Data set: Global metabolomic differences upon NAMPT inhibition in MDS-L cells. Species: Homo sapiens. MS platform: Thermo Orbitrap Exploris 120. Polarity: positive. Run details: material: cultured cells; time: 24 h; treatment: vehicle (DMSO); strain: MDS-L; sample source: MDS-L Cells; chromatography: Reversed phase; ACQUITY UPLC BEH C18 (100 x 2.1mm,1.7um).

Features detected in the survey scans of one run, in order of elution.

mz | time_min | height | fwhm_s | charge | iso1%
91.009 | 1.89 | 6.8e4 | 10 | - | -
198.149 | 1.89 | 2.5e5 | 1 | - | -
360.751 | 1.89 | 2.2e5 | 2 | - | -
97.065 | 1.89 | 2.0e5 | 3 | - | -
203.081 | 1.89 | 1.7e5 | 1 | - | -
238.141 | 1.89 | 1.5e5 | 1 | - | -
253.177 | 1.89 | 1.5e5 | 2 | - | -
174.953 | 1.89 | 1.3e5 | 9 | - | -
277.105 | 1.89 | 1.1e5 | 3 | - | -
177.164 | 1.89 | 1.0e5 | 2 | - | -
357.152 | 1.89 | 9.6e4 | 2 | - | -
167.107 | 1.89 | 9.4e4 | 8 | - | -
291.120 | 1.89 | 9.1e4 | 7 | - | -
255.123 | 1.89 | 8.4e4 | 4 | - | -
92.504 | 1.89 | 7.3e4 | 8 | - | -
262.238 | 1.90 | 3.3e5 | 1 | - | -
172.956 | 1.90 | 3.2e5 | 12 | - | -
90.008 | 1.90 | 2.3e5 | 4 | - | -
167.999 | 1.90 | 2.1e5 | 11 | - | -
334.186 | 1.90 | 1.9e5 | 3 | - | -
203.085 | 1.90 | 1.3e5 | 1 | - | -
158.190 | 1.90 | 1.1e5 | 1 | - | -
143.959 | 1.90 | 1.1e5 | 9 | - | -
187.096 | 1.90 | 1.0e5 | 3 | - | -
327.142 | 1.90 | 6.3e4 | 4 | - | -
876.919 | 1.90 | 6.2e4 | 4 | - | -
209.117 | 1.90 | 6.0e4 | 8 | - | -
182.962 | 1.90 | 5.6e4 | 15 | - | -
193.122 | 1.90 | 5.1e4 | 10 | - | -
456.126 | 1.90 | 3.4e5 | 2 | - | -
207.159 | 1.90 | 1.6e5 | 3 | - | -
299.149 | 1.90 | 1.5e5 | 5 | - | -
267.156 | 1.90 | 1.5e5 | 3 | - | -
140.996 | 1.90 | 1.3e5 | 11 | - | -
133.975 | 1.90 | 1.1e5 | 9 | - | -
111.969 | 1.90 | 1.1e5 | 10 | - | -
337.162 | 1.90 | 1.0e5 | 9 | - | -
183.138 | 1.90 | 9.2e4 | 7 | - | -
223.094 | 1.90 | 9.0e4 | 3 | - | -
153.055 | 1.90 | 5.7e4 | 2 | - | -
260.222 | 1.91 | 2.7e5 | 2 | - | -
244.227 | 1.91 | 2.5e5 | 1 | - | -
170.096 | 1.91 | 1.8e5 | 22 | - | -
875.717 | 1.91 | 1.4e5 | 5 | - | -
313.163 | 1.91 | 1.1e5 | 4 | - | -
307.115 | 1.91 | 1.0e5 | 5 | - | -
201.112 | 1.91 | 7.6e4 | 3 | - | -
128.107 | 1.91 | 6.1e4 | 4 | - | -
355.174 | 1.91 | 5.4e4 | 4 | - | -
119.957 | 1.91 | 4.9e4 | 4 | - | -
293.100 | 1.91 | 4.8e4 | 3 | - | -
140.962 | 1.91 | 4.4e4 | 4 | - | -
876.319 | 1.91 | 2.7e5 | 6 | - | -
100.014 | 1.91 | 2.5e5 | 11 | - | -
243.120 | 1.91 | 1.4e5 | 1 | - | -
345.227 | 1.91 | 1.3e5 | 3 | - | -
199.169 | 1.91 | 1.0e5 | 2 | - | -
207.099 | 1.91 | 5.9e4 | 4 | - | -
816.275 | 1.91 | 5.9e4 | 1 | - | -
281.100 | 1.91 | 5.7e4 | 3 | - | -
208.131 | 1.91 | 5.7e4 | 1 | - | -
494.324 | 1.91 | 5.4e4 | 3 | - | -
319.115 | 1.91 | 4.4e4 | 2 | - | -
279.120 | 1.92 | 3.6e5 | 2 | - | -
876.118 | 1.92 | 2.9e5 | 6 | - | -
274.165 | 1.92 | 1.8e5 | 2 | - | -
302.196 | 1.92 | 1.3e5 | 3 | - | -
167.055 | 1.92 | 8.2e4 | 3 | - | -
239.163 | 1.92 | 6.4e4 | 1 | - | -
227.164 | 1.92 | 6.3e4 | 4 | - | -
441.189 | 1.92 | 5.5e4 | 2 | - | -
304.176 | 1.92 | 5.1e4 | 2 | - | -
158.986 | 1.92 | 3.5e5 | 10 | - | -
119.528 | 1.92 | 1.5e5 | 8 | - | -
239.089 | 1.92 | 1.3e5 | 3 | - | -
879.316 | 1.92 | 8.3e4 | 4 | - | -
181.122 | 1.92 | 7.9e4 | 11 | - | -
383.168 | 1.92 | 7.1e4 | 4 | - | -
363.142 | 1.92 | 5.8e4 | 6 | - | -
101.096 | 1.92 | 5.2e4 | 2 | - | -
186.149 | 1.92 | 4.2e4 | 1 | - | -
375.236 | 1.92 | 4.1e4 | 1 | - | -
876.519 | 1.93 | 2.6e5 | 4 | - | -
251.125 | 1.93 | 1.7e5 | 4 | - | -
326.254 | 1.93 | 1.6e5 | 2 | - | -
293.136 | 1.93 | 1.5e5 | 6 | - | -
140.068 | 1.93 | 1.2e5 | 18 | - | -
107.070 | 1.93 | 1.1e5 | 2 | - | -
181.988 | 1.93 | 8.0e4 | 12 | - | -
153.993 | 1.93 | 7.4e4 | 10 | - | -
149.988 | 1.93 | 6.4e4 | 8 | - | -
354.285 | 1.93 | 5.6e4 | 2 | - | -
194.118 | 1.93 | 5.6e4 | 9 | - | -
213.076 | 1.93 | 5.5e4 | 2 | - | -
131.930 | 1.93 | 5.0e4 | 1 | - | -
875.917 | 1.93 | 2.8e5 | 7 | - | -
141.983 | 1.93 | 2.7e5 | 12 | - | -
209.013 | 1.93 | 1.7e5 | 11 | - | -
174.957 | 1.93 | 1.5e5 | 9 | - | -
876.719 | 1.93 | 1.3e5 | 8 | - | -
